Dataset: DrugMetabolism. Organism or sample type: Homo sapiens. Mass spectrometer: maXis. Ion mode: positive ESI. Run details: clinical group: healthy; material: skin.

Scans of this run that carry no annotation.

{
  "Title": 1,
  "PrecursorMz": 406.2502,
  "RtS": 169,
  "ms2": [[80.0493, 35], [89.0552, 100], [102.0656, 39], [123.0746, 20], [124.0758, 31], [133.0851, 38], [146.0978, 21], [155.0943, 27], [177.1122, 56], [180.0788, 17], [216.1216, 20], [219.1004, 19], [233.0838, 24], [257.0423, 33], [263.0792, 27], [267.0899, 18], [275.1125, 22], [313.1052, 23], [321.1048, 18], [387.1606, 34], [390.2038, 18], [404.2160, 23]]
}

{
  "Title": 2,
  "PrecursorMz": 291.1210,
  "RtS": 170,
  "ms2": [[127.1073, 3], [136.0552, 3], [137.0462, 2], [156.0608, 3], [157.0989, 3], [163.0709, 2], [167.1032, 2], [172.0721, 3], [189.1089, 5], [200.0870, 3], [211.0993, 2], [212.9827, 2], [219.0990, 3], [225.0929, 2], [231.0407, 2], [246.0945, 3], [248.1611, 3], [255.1578, 3], [256.0126, 2], [267.0376, 2], [275.0390, 2], [291.1212, 100]]
}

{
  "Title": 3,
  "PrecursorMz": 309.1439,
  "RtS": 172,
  "ms2": [[121.0370, 3], [275.2071, 3], [289.1392, 4], [291.1341, 83], [292.1386, 17], [293.1750, 4], [307.1513, 100], [309.1462, 42]]
}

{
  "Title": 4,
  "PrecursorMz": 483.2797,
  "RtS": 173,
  "ms2": [[87.0402, 12], [89.0549, 58], [117.0873, 13], [133.0837, 100], [140.0753, 8], [144.0752, 67], [166.0878, 36], [177.1146, 33], [180.0895, 10], [188.1010, 60], [210.1157, 36], [221.1355, 23], [225.1451, 11], [232.1284, 17], [254.1367, 11], [283.1496, 30], [287.0909, 8], [409.2255, 9], [461.7686, 9], [480.2557, 13], [481.1469, 8], [481.2709, 25]]
}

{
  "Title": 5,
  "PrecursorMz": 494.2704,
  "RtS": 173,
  "ms2": [[89.0568, 4], [125.0582, 4], [133.0855, 3], [151.0359, 9], [168.0950, 2], [185.0710, 5], [188.1017, 5], [261.1282, 2], [265.1437, 3], [281.1306, 3], [283.1507, 4], [284.1582, 4], [291.1205, 3], [295.0815, 2], [308.1532, 2], [315.1505, 3], [379.1632, 3], [491.2222, 5], [491.2643, 11], [491.7650, 12], [492.2606, 4], [494.2696, 100]]
}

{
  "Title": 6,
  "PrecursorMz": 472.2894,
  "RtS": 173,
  "ms2": [[89.0567, 30], [102.0633, 9], [124.0790, 15], [133.0830, 100], [155.0985, 16], [177.1138, 22], [186.1182, 10], [195.0936, 10], [199.1247, 11], [232.1302, 10], [233.0771, 10], [243.1458, 16], [246.1244, 9], [261.1157, 20], [311.1375, 9], [450.9198, 11], [451.2674, 13], [453.2491, 9], [469.2731, 23], [470.1640, 10], [470.2539, 11], [470.2825, 15]]
}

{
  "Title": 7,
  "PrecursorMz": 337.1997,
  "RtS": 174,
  "ms2": [[99.0419, 5], [113.0691, 5], [120.0797, 4], [138.0581, 5], [154.0228, 5], [166.0876, 6], [185.0858, 5], [209.1605, 4], [220.1038, 4], [247.0467, 4], [263.1566, 5], [277.1411, 4], [281.1054, 4], [302.1508, 5], [318.2451, 5], [319.0921, 4], [319.1884, 8], [335.1193, 7], [335.1531, 17], [335.1785, 26], [335.2211, 7], [337.1990, 100]]
}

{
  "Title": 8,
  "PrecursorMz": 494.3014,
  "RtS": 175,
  "ms2": [[89.0563, 72], [133.0830, 100], [134.0921, 27], [146.0931, 29], [151.0376, 29], [155.0966, 37], [177.1103, 86], [221.1363, 23], [233.0767, 52], [234.0826, 25], [249.0447, 40], [267.0529, 77], [281.1334, 55], [283.1527, 92], [285.0262, 32], [285.0658, 71], [301.0971, 86], [303.0313, 79], [319.1117, 27], [459.1311, 45], [491.2583, 54], [492.2569, 23]]
}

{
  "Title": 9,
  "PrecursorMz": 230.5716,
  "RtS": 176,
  "ms2": [[105.0296, 100], [106.0319, 8], [145.0138, 6], [149.0586, 23], [150.0603, 16], [160.9897, 12], [163.0263, 17], [179.0020, 30], [181.0350, 11], [197.0117, 48], [207.0525, 22], [208.0574, 3], [215.0219, 37], [225.0638, 14]]
}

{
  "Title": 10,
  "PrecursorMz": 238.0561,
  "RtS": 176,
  "ms2": [[81.0332, 6], [105.0293, 98], [106.0329, 14], [136.9506, 8], [136.9695, 8], [148.1474, 6], [149.0566, 100], [150.0562, 12], [156.0612, 6], [159.1091, 6], [161.0948, 6], [163.0742, 27], [179.0079, 6], [182.9813, 7], [183.9800, 7], [196.9483, 5], [197.0105, 6], [200.9843, 8], [212.9832, 17], [220.9886, 15], [221.1153, 5], [230.9946, 7]]
}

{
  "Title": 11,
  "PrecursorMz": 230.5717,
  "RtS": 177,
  "ms2": [[99.0416, 3], [105.0290, 100], [106.0340, 11], [143.0366, 3], [145.0125, 10], [149.0561, 22], [150.0604, 6], [160.9868, 15], [163.0264, 22], [171.0443, 3], [179.0025, 17], [181.0403, 10], [189.1132, 3], [197.0107, 47], [207.0533, 18], [211.1249, 3], [212.0973, 5], [214.9953, 3], [215.0228, 49], [225.0653, 12]]
}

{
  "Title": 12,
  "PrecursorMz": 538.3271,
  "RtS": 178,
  "ms2": [[89.0552, 100], [102.0625, 30], [124.0781, 37], [133.0827, 81], [155.0973, 51], [177.1117, 48], [212.0946, 26], [221.1439, 22], [230.0705, 79], [281.1392, 32], [283.0321, 32], [303.1363, 22], [309.1276, 24], [325.1522, 39], [325.2006, 44], [357.1113, 23], [359.2220, 27], [395.1903, 27], [477.2695, 35], [535.2135, 27], [535.2864, 37], [536.2777, 40]]
}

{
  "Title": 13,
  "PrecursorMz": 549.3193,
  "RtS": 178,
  "ms2": [[87.0383, 5], [89.0526, 5], [102.0643, 4], [144.0767, 4], [163.0738, 3], [188.1080, 6], [210.1167, 6], [221.1365, 4], [232.1304, 4], [233.0774, 15], [267.1581, 3], [321.1258, 3], [323.1604, 4], [336.1872, 4], [337.1059, 100], [338.1057, 20], [338.1561, 4], [341.1604, 4], [546.2896, 3]]
}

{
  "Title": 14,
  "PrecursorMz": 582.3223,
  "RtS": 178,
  "ms2": [[89.0534, 3], [153.0571, 3], [177.1120, 4], [188.1024, 4], [219.0566, 3], [229.0754, 2], [241.1485, 2], [313.1515, 2], [318.0874, 3], [337.1082, 6], [338.1548, 4], [347.1104, 3], [351.1772, 4], [369.2239, 3], [375.1642, 3], [391.1906, 3], [483.1702, 4], [571.8372, 2], [579.3119, 5], [579.8187, 5], [580.3470, 6], [582.3209, 100]]
}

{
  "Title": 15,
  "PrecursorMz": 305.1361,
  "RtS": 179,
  "ms2": [[123.0751, 3], [133.0998, 7], [145.0811, 4], [147.1129, 3], [151.0357, 5], [155.0677, 4], [170.1157, 3], [197.0686, 4], [208.0781, 3], [208.1042, 5], [225.1164, 3], [227.0613, 3], [227.0918, 4], [233.0950, 3], [257.0643, 4], [259.0696, 6], [259.1913, 3], [261.0832, 5], [261.1595, 4], [297.1521, 5], [303.1225, 6], [305.1352, 100]]
}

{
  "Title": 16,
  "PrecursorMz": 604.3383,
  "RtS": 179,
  "ms2": [[89.0561, 4], [119.0550, 4], [133.0805, 4], [144.0720, 4], [166.0925, 7], [254.1396, 5], [293.1407, 5], [315.1414, 4], [335.1863, 7], [337.1035, 4], [345.1306, 4], [351.1762, 6], [365.1418, 4], [391.2022, 4], [484.1465, 4], [593.3519, 5], [594.8428, 5], [601.3232, 4], [601.8403, 9], [602.3091, 7], [602.3563, 13], [604.3375, 100]]
}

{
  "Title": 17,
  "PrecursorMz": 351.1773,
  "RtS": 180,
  "ms2": [[151.0390, 4], [176.0789, 2], [182.0350, 3], [183.0944, 3], [186.0786, 3], [204.0570, 2], [211.0618, 4], [217.0990, 3], [224.0938, 2], [235.0936, 28], [236.0964, 7], [252.0147, 3], [277.1007, 22], [280.1560, 2], [293.1367, 17], [294.1412, 4], [335.2053, 4], [340.1927, 3], [349.0869, 2], [349.1643, 12], [349.1962, 17], [351.1781, 100]]
}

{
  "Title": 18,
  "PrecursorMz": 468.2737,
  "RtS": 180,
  "ms2": [[89.0533, 22], [95.0450, 25], [133.0591, 26], [133.0842, 75], [147.0979, 31], [195.1114, 24], [218.0921, 29], [261.1093, 100], [263.1200, 39], [267.1596, 27], [295.1392, 25], [325.1613, 23], [329.0994, 25], [335.1830, 31], [351.1897, 25], [391.2071, 22], [392.1567, 22], [409.2254, 31], [436.8758, 29], [465.2012, 27], [465.2494, 76], [466.2396, 44]]
}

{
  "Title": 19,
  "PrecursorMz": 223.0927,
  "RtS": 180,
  "ms2": [[86.0915, 7], [95.0877, 6], [109.0600, 6], [119.0843, 7], [126.0384, 7], [134.1063, 9], [137.0573, 11], [151.1097, 6], [153.0954, 6], [159.0647, 6], [159.9440, 7], [160.0729, 7], [165.1323, 6], [177.1092, 8], [177.1428, 6], [182.0834, 7], [201.1485, 5], [205.0913, 6], [205.1194, 11], [207.0510, 5], [207.1422, 11], [223.0949, 100]]
}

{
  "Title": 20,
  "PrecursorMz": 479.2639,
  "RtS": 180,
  "ms2": [[103.0758, 5], [133.0839, 9], [199.1266, 6], [217.1646, 6], [233.0831, 10], [235.0811, 8], [239.0937, 6], [263.1078, 6], [419.2069, 7], [421.1540, 10], [437.1109, 5], [460.2114, 7], [460.7326, 6], [461.2414, 7], [468.2863, 8], [476.2578, 10], [476.7555, 17], [477.1695, 6], [477.2138, 10], [477.2474, 15], [477.2843, 6], [479.2615, 100]]
}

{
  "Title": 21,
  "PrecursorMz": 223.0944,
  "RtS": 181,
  "ms2": [[108.0886, 7], [143.1044, 6], [149.0925, 11], [152.0797, 5], [152.0995, 4], [165.0907, 4], [167.1056, 4], [176.1107, 11], [177.0872, 5], [178.0303, 7], [183.0835, 6], [189.0858, 6], [195.1147, 8], [196.1243, 6], [197.0117, 5], [200.9671, 11], [203.0876, 4], [207.1364, 5], [223.0930, 100]]
}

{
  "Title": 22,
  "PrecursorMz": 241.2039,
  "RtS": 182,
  "ms2": [[85.0617, 3], [99.0412, 3], [123.1184, 6], [133.1051, 4], [139.1074, 2], [163.1151, 5], [165.0858, 2], [172.0587, 3], [178.1599, 3], [179.0618, 2], [188.0807, 3], [200.1633, 5], [204.0642, 4], [207.1454, 3], [211.0721, 2], [212.1151, 3], [216.1001, 3], [219.0308, 3], [223.1285, 3], [225.0918, 3], [230.0997, 3], [241.2039, 100]]
}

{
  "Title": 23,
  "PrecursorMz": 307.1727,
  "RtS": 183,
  "ms2": [[93.0672, 8], [107.0468, 20], [131.0471, 17], [141.0916, 11], [145.1016, 14], [167.0697, 10], [167.1030, 12], [168.1018, 8], [185.9273, 8], [203.0816, 10], [204.0931, 10], [205.1005, 9], [221.0845, 10], [222.1056, 9], [229.0324, 9], [249.1461, 12], [264.1627, 10], [267.1346, 9], [271.0424, 9], [291.1971, 23], [297.1329, 9], [305.1363, 100]]
}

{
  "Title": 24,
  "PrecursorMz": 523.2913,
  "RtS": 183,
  "ms2": [[80.0532, 12], [89.0583, 22], [133.0878, 8], [147.1016, 8], [155.0994, 11], [177.1147, 11], [183.1275, 8], [199.1228, 10], [221.1355, 10], [241.0747, 10], [295.1532, 11], [295.1874, 9], [311.0877, 9], [335.1907, 7], [371.1122, 8], [503.2402, 10], [503.3049, 7], [505.1699, 9], [520.8884, 8], [521.1923, 11], [521.2839, 34], [523.2913, 100]]
}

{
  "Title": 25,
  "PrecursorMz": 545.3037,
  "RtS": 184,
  "ms2": [[103.0677, 10], [183.1031, 5], [188.1005, 8], [218.1044, 5], [233.0757, 9], [235.1118, 5], [244.1668, 5], [249.1430, 6], [279.1736, 5], [286.2008, 6], [309.1606, 5], [321.1713, 6], [335.1853, 13], [337.1038, 46], [371.1990, 5], [371.6886, 5], [391.1848, 6], [395.3303, 7], [494.9114, 5], [542.3013, 12], [543.2823, 6], [545.3045, 100]]
}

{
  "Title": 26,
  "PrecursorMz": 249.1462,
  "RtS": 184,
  "ms2": [[95.0453, 2], [105.0668, 2], [117.0887, 2], [123.1165, 3], [125.0564, 2], [125.9596, 2], [129.0508, 2], [149.0956, 2], [191.0197, 2], [193.1207, 2], [199.0804, 2], [213.0728, 2], [218.1211, 3], [219.0699, 2], [230.0472, 2], [230.2397, 2], [231.0883, 3], [236.0462, 2], [240.1302, 3], [241.1002, 2], [247.1192, 4], [249.1469, 100]]
}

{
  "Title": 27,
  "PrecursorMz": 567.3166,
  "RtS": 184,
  "ms2": [[89.0549, 4], [97.0608, 5], [184.0716, 4], [261.1487, 5], [265.1051, 5], [285.1722, 3], [287.0559, 4], [295.1495, 5], [311.1825, 4], [327.1965, 3], [365.1309, 3], [485.1719, 3], [489.7099, 3], [496.0620, 3], [549.3104, 4], [556.3320, 3], [564.3089, 6], [564.8082, 3], [565.2216, 3], [565.2971, 14], [565.3658, 6], [567.3162, 100]]
}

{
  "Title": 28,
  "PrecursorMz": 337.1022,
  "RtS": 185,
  "ms2": [[108.0405, 2], [123.0399, 3], [133.0961, 1], [145.0856, 2], [157.0982, 2], [163.0966, 1], [177.0929, 1], [179.0311, 2], [183.0953, 1], [201.0743, 2], [221.1482, 1], [224.1167, 2], [231.0672, 2], [239.1272, 2], [268.1185, 2], [278.2320, 2], [319.1587, 2], [319.1826, 2], [328.1916, 2], [335.1497, 8], [335.1869, 22], [337.1050, 100]]
}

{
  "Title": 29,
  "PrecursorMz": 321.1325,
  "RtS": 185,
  "ms2": [[123.0463, 6], [133.0969, 6], [177.0569, 6], [183.1241, 7], [188.1314, 7], [203.0134, 6], [223.0882, 8], [228.1441, 6], [234.1347, 6], [244.0817, 8], [245.1197, 9], [247.0905, 6], [248.0847, 12], [263.1191, 7], [275.0821, 8], [285.1811, 7], [291.1212, 7], [304.1613, 7], [319.1088, 8], [319.1486, 31], [319.1976, 9], [321.1314, 100]]
}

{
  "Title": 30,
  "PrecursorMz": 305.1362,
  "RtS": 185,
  "ms2": [[109.0971, 5], [123.0735, 3], [171.0270, 4], [173.0120, 3], [194.0946, 4], [205.1161, 3], [208.1001, 4], [210.0860, 4], [212.1186, 3], [218.0836, 6], [220.1051, 3], [221.1116, 3], [229.0805, 5], [243.0561, 3], [246.0715, 3], [249.1857, 6], [251.0577, 3], [267.1275, 4], [275.1615, 4], [295.1353, 4], [303.1230, 8], [305.1357, 100]]
}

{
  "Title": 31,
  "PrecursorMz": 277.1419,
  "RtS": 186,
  "ms2": [[95.0806, 7], [121.0990, 11], [125.0291, 7], [139.1088, 8], [151.0683, 7], [155.1160, 11], [160.0293, 7], [165.0104, 7], [184.0722, 8], [189.1205, 7], [191.1003, 8], [200.0826, 10], [203.1086, 7], [215.0164, 9], [215.0685, 8], [223.1491, 6], [224.1065, 7], [229.0727, 13], [267.1216, 8], [275.2730, 8], [275.2912, 8], [277.1425, 100]]
}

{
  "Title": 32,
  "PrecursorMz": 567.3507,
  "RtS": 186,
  "ms2": [[89.0559, 52], [133.0842, 100], [134.1022, 41], [143.1024, 33], [184.0704, 39], [227.1401, 41], [247.1350, 64], [267.1586, 51], [298.3229, 32], [336.2067, 39], [338.1119, 49], [365.0276, 33], [365.1339, 61], [397.1863, 45], [422.2626, 32], [493.2248, 34], [547.3240, 43], [564.3164, 61], [565.2722, 68], [565.3004, 88], [565.3355, 86], [565.3792, 76]]
}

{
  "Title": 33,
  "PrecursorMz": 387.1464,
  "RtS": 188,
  "ms2": [[179.0764, 39], [181.0897, 40], [184.0756, 42], [191.0728, 68], [203.0707, 57], [209.1210, 43], [225.0560, 44], [231.1331, 52], [235.0743, 52], [281.1210, 45], [288.0823, 48], [304.0496, 44], [305.0802, 69], [309.1330, 42], [337.1033, 48], [342.9875, 51], [351.1179, 55], [351.2269, 58], [369.1316, 44], [370.1524, 49], [385.1471, 57], [385.2173, 100]]
}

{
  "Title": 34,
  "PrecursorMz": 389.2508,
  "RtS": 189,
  "ms2": [[83.0395, 3], [141.0670, 4], [163.1482, 4], [191.0712, 5], [205.0867, 7], [221.1083, 4], [233.0728, 7], [235.1005, 5], [246.0924, 4], [269.0764, 4], [293.1374, 4], [323.1852, 4], [333.1659, 8], [333.2378, 4], [337.1044, 4], [346.2514, 6], [354.2601, 4], [354.2787, 4], [373.1989, 4], [387.1003, 4], [387.1783, 7], [389.2502, 100]]
}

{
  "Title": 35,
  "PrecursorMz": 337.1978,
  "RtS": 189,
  "ms2": [[133.0921, 2], [135.0783, 2], [137.0934, 2], [149.0591, 2], [161.9973, 2], [169.0466, 2], [183.0986, 2], [223.0917, 4], [238.1094, 2], [257.0919, 2], [265.1381, 2], [273.1552, 3], [283.0207, 3], [287.0968, 2], [299.1400, 3], [306.0921, 2], [316.1016, 2], [316.2085, 2], [316.6801, 3], [319.1981, 2], [335.1839, 25], [337.1990, 100]]
}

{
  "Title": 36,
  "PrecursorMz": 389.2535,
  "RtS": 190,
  "ms2": [[83.0457, 5], [101.0576, 5], [143.0965, 5], [156.1379, 5], [165.1301, 5], [173.1177, 6], [175.1158, 5], [190.1334, 9], [199.0951, 5], [207.1371, 5], [209.1491, 7], [251.1572, 6], [266.0957, 6], [273.1863, 13], [279.2356, 8], [313.1378, 5], [319.0970, 5], [348.0920, 5], [372.2547, 5], [387.1776, 13], [387.2173, 11], [389.2517, 100]]
}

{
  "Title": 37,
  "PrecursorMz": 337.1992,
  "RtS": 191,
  "ms2": [[107.0838, 4], [123.0390, 3], [143.1030, 3], [163.0703, 4], [165.0895, 4], [195.0950, 3], [197.0126, 4], [208.0140, 3], [210.0630, 3], [223.1302, 3], [233.1115, 3], [237.0267, 3], [237.1178, 4], [266.9925, 3], [278.0723, 4], [291.1100, 4], [305.1607, 3], [314.1165, 3], [317.0672, 3], [335.1812, 29], [335.2218, 5], [337.1980, 100]]
}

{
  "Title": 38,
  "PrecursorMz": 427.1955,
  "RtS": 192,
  "ms2": [[125.0952, 17], [155.1124, 12], [165.0954, 13], [181.0906, 12], [183.1003, 12], [186.0908, 12], [194.1283, 15], [200.0610, 11], [223.1310, 13], [228.1662, 11], [245.1426, 17], [265.1794, 12], [285.0679, 14], [333.2044, 17], [351.2180, 23], [373.1990, 13], [391.2510, 15], [409.1548, 12], [409.2202, 14], [425.2168, 100], [425.2489, 50], [427.1960, 99]]
}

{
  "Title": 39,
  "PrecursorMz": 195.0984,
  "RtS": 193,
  "ms2": [[81.0134, 9], [105.0266, 8], [109.9531, 10], [119.0832, 9], [135.0414, 6], [136.0583, 8], [165.0359, 10], [170.9656, 5], [171.0457, 7], [175.1295, 8], [176.0730, 7], [177.0012, 5], [179.1069, 9], [180.0382, 7], [191.9809, 8], [193.0968, 6], [195.0968, 100]]
}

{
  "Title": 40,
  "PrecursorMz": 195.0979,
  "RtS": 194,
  "ms2": [[102.0708, 9], [109.0989, 5], [133.0834, 5], [135.0418, 18], [137.0945, 13], [146.0555, 6], [151.1095, 7], [153.9546, 5], [154.9664, 8], [159.1131, 8], [163.0882, 6], [167.0738, 5], [168.0563, 11], [177.0892, 8], [178.0973, 5], [189.0847, 6], [195.0995, 100]]
}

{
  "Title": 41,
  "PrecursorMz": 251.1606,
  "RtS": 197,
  "ms2": [[97.0615, 7], [99.0768, 4], [113.0939, 7], [119.0315, 7], [127.1024, 5], [158.9725, 5], [161.0386, 6], [169.0684, 7], [171.0274, 4], [174.9701, 6], [176.9683, 4], [179.9827, 5], [186.1085, 6], [191.1009, 4], [193.0790, 6], [205.1201, 5], [211.1342, 7], [229.0688, 6], [233.1547, 6], [237.0291, 5], [247.0888, 5], [251.1613, 100]]
}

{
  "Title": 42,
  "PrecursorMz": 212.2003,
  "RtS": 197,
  "ms2": [[99.0399, 5], [105.0293, 40], [107.0841, 7], [119.0806, 9], [120.0899, 4], [125.0944, 4], [133.0975, 4], [135.1142, 16], [136.1147, 5], [137.1284, 4], [141.0832, 4], [149.0598, 54], [152.1158, 4], [153.1270, 9], [155.0415, 5], [175.1471, 20], [180.0741, 5], [185.0780, 4], [189.0849, 4], [191.0451, 5], [193.1550, 8], [212.2005, 100]]
}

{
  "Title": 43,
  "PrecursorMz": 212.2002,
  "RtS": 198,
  "ms2": [[99.0387, 11], [105.0306, 53], [110.1009, 6], [119.0841, 6], [123.0266, 10], [123.1187, 8], [133.0983, 15], [134.1072, 7], [135.1136, 42], [137.0966, 7], [139.0513, 6], [149.0581, 100], [149.1403, 7], [150.0631, 7], [153.1217, 10], [170.0737, 10], [175.1463, 42], [181.0592, 8], [193.1514, 10], [195.0957, 9], [203.0544, 6], [212.2001, 80]]
}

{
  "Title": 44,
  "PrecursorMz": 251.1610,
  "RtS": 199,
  "ms2": [[83.0424, 11], [93.0680, 5], [105.0257, 7], [111.0733, 7], [127.0356, 4], [164.1135, 5], [168.0590, 8], [179.0643, 6], [182.0841, 6], [188.0751, 10], [191.0568, 6], [191.0731, 6], [200.0970, 7], [219.0667, 7], [230.0909, 7], [232.1016, 6], [233.0930, 7], [233.9491, 5], [238.0964, 24], [242.0692, 8], [245.1359, 5], [251.1617, 100]]
}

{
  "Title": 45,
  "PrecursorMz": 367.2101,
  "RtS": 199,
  "ms2": [[142.0803, 3], [154.1293, 4], [203.1113, 3], [211.0979, 3], [253.1077, 3], [267.1674, 3], [277.2110, 3], [291.1793, 3], [294.1278, 3], [305.1347, 3], [320.1615, 4], [323.1616, 4], [324.1485, 4], [329.2113, 4], [332.2484, 5], [346.6790, 4], [347.0587, 4], [352.2389, 6], [365.1354, 34], [365.1943, 19], [365.2297, 13], [367.2101, 100]]
}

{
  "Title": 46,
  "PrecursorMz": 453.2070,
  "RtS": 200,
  "ms2": [[109.0612, 9], [109.0948, 4], [143.1068, 5], [207.0948, 5], [209.0761, 11], [211.0961, 6], [215.1064, 5], [216.1536, 4], [235.0943, 7], [251.1544, 4], [267.1245, 4], [335.1837, 23], [336.1899, 9], [345.9202, 4], [368.2584, 5], [393.2259, 18], [429.2159, 4], [431.0085, 4], [450.2480, 11], [451.2325, 34], [451.2671, 100], [453.2103, 51]]
}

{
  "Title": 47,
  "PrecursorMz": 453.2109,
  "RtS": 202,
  "ms2": [[111.0732, 4], [139.0682, 6], [143.1011, 6], [174.1015, 5], [179.0709, 5], [198.1338, 4], [209.1215, 4], [251.1244, 4], [270.1349, 5], [279.1543, 5], [281.1397, 4], [288.9489, 4], [300.1808, 4], [309.1694, 8], [311.0480, 5], [335.1806, 22], [336.1821, 7], [433.2568, 7], [435.2459, 4], [450.2965, 4], [451.2649, 100], [453.2106, 52]]
}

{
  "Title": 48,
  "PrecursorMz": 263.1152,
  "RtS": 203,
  "ms2": [[261.1101, 100], [263.1145, 25]]
}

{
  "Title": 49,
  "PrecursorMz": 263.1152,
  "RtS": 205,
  "ms2": [[261.1100, 100], [263.1155, 35]]
}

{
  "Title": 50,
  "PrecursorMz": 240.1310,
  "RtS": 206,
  "ms2": [[105.0297, 23], [117.0877, 12], [163.0740, 100], [164.0763, 9]]
}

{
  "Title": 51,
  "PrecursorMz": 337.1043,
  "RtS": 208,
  "ms2": [[109.0611, 1], [111.0866, 2], [150.1355, 2], [161.1350, 2], [175.0896, 1], [193.1180, 1], [212.0990, 1], [223.0946, 1], [235.1345, 1], [252.9969, 1], [273.1425, 2], [283.1017, 1], [291.1963, 3], [291.7358, 2], [308.6730, 1], [313.0792, 2], [327.0252, 1], [330.1384, 2], [331.1501, 2], [335.1866, 4], [335.2180, 10], [337.1051, 100]]
}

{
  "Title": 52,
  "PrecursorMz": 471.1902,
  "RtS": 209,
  "ms2": [[82.0226, 4], [227.0579, 6], [236.0997, 6], [245.0739, 18], [245.1367, 7], [259.0941, 14], [261.1060, 16], [263.0783, 8], [283.0813, 5], [293.1649, 4], [301.0969, 8], [313.1649, 4], [319.1054, 10], [371.1526, 4], [404.1452, 5], [453.1767, 5], [453.3278, 8], [455.2188, 5], [455.2692, 5], [469.2892, 6], [469.3288, 5], [471.1920, 100]]
}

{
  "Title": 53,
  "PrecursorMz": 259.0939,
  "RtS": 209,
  "ms2": [[85.0978, 1], [136.9284, 1], [139.0049, 1], [139.0627, 1], [154.9985, 1], [179.0011, 1], [184.0762, 3], [189.0726, 1], [190.9596, 1], [193.1207, 1], [194.9936, 1], [215.0322, 2], [222.0723, 1], [223.0524, 1], [224.1562, 1], [228.0862, 1], [233.0758, 1], [238.0981, 1], [239.0210, 2], [242.1365, 1], [248.1037, 2], [259.0937, 100]]
}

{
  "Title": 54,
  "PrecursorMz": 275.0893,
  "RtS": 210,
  "ms2": [[99.9826, 9], [108.9552, 8], [110.1022, 7], [121.0961, 7], [133.1006, 8], [141.0958, 10], [159.0867, 15], [163.0756, 6], [178.1287, 5], [181.0617, 7], [199.1530, 7], [209.0495, 8], [211.1192, 6], [213.9239, 6], [230.1158, 14], [232.1718, 8], [234.0287, 7], [237.8639, 9], [256.1733, 9], [259.0704, 8], [264.0742, 6], [275.0886, 100]]
}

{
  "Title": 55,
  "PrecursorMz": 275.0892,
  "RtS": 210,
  "ms2": [[107.0812, 6], [123.0758, 5], [138.1136, 4], [147.0265, 5], [151.1111, 4], [157.0845, 10], [158.0759, 5], [170.0575, 5], [197.0489, 4], [199.0754, 6], [214.0602, 5], [215.1798, 5], [217.1488, 5], [226.0997, 4], [227.1309, 5], [251.0488, 5], [256.2087, 6], [257.8585, 5], [259.1616, 4], [267.1200, 5], [267.1431, 7], [275.0887, 100]]
}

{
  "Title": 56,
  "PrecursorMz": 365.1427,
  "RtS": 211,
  "ms2": [[101.0581, 4], [111.0837, 6], [143.1079, 4], [145.0634, 4], [169.0062, 6], [188.9152, 4], [200.0445, 4], [215.1423, 4], [229.1531, 4], [243.1082, 4], [248.0886, 4], [251.1250, 4], [255.1253, 5], [282.1976, 5], [290.0725, 4], [319.0676, 5], [327.1010, 6], [327.1895, 4], [345.2592, 7], [363.1785, 15], [363.2185, 34], [365.1382, 100]]
}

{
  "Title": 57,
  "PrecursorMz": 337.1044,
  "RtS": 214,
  "ms2": [[95.0411, 1], [123.0399, 1], [149.1252, 1], [151.1090, 3], [169.1210, 1], [179.0079, 1], [179.1089, 1], [214.0500, 1], [215.0691, 1], [216.9782, 1], [222.1530, 2], [235.0824, 1], [245.0675, 1], [279.2261, 1], [287.1181, 1], [291.2008, 1], [297.0532, 1], [303.1916, 2], [311.2359, 1], [335.1837, 11], [335.2225, 3], [337.1042, 100]]
}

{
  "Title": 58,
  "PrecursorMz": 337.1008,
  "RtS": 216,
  "ms2": [[84.0630, 10], [97.0581, 10], [151.0728, 12], [163.0520, 13], [164.0529, 19], [179.1032, 9], [182.0506, 10], [201.0769, 13], [247.1272, 14], [261.0660, 10], [263.8856, 14], [271.1168, 13], [278.2143, 10], [279.1105, 15], [282.0256, 10], [289.9546, 9], [291.1185, 9], [291.1650, 20], [306.6816, 10], [319.0916, 10], [335.1826, 100], [335.2169, 39]]
}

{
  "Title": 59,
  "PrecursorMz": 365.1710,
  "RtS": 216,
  "ms2": [[81.0321, 8], [85.0612, 8], [183.0918, 7], [221.0782, 7], [247.0630, 11], [259.1310, 7], [263.1244, 9], [265.0827, 11], [271.0382, 8], [276.8726, 9], [281.1814, 12], [293.1242, 8], [297.1998, 8], [301.1292, 8], [305.1398, 10], [323.6801, 8], [325.1756, 8], [329.2093, 9], [333.1660, 12], [345.0211, 10], [363.1772, 50], [363.2147, 100]]
}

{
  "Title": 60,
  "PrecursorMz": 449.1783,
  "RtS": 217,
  "ms2": [[97.0969, 6], [127.0681, 5], [133.0586, 14], [149.1319, 7], [171.1005, 9], [189.1120, 9], [203.1262, 8], [227.1203, 5], [241.1419, 19], [259.1437, 6], [275.1428, 5], [297.1344, 10], [307.1493, 9], [333.1010, 6], [347.1494, 5], [351.2105, 6], [411.2394, 11], [412.2462, 5], [429.2482, 16], [447.2382, 19], [447.2702, 21], [449.1765, 100]]
}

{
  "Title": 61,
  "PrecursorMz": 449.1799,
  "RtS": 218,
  "ms2": [[149.0565, 3], [177.0862, 4], [193.1204, 3], [209.0982, 3], [233.0814, 3], [251.1358, 3], [289.1496, 6], [294.9279, 3], [296.1235, 3], [312.6693, 3], [331.1496, 5], [333.1605, 3], [334.1053, 5], [345.0746, 3], [351.2173, 3], [389.1532, 3], [405.0398, 3], [411.2345, 4], [429.2321, 4], [447.2356, 15], [447.2987, 4], [449.1789, 100]]
}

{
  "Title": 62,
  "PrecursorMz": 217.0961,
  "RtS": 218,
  "ms2": [[116.9238, 6], [128.9510, 7], [179.0928, 11], [180.1451, 7], [193.0019, 9], [193.1027, 16], [195.0478, 9], [197.1005, 7], [198.1567, 8], [205.0556, 6], [205.1105, 7], [217.0984, 100]]
}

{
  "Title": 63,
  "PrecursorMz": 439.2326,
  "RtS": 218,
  "ms2": [[133.0976, 10], [144.0779, 5], [147.0705, 5], [153.0879, 5], [155.1103, 6], [194.1133, 6], [207.0355, 6], [209.1122, 6], [217.0978, 5], [221.1135, 5], [233.0802, 6], [251.1144, 7], [279.1524, 8], [284.1363, 6], [306.1633, 6], [312.1307, 13], [318.2757, 18], [436.2370, 8], [437.1822, 7], [437.2545, 28], [437.2875, 9], [439.2338, 100]]
}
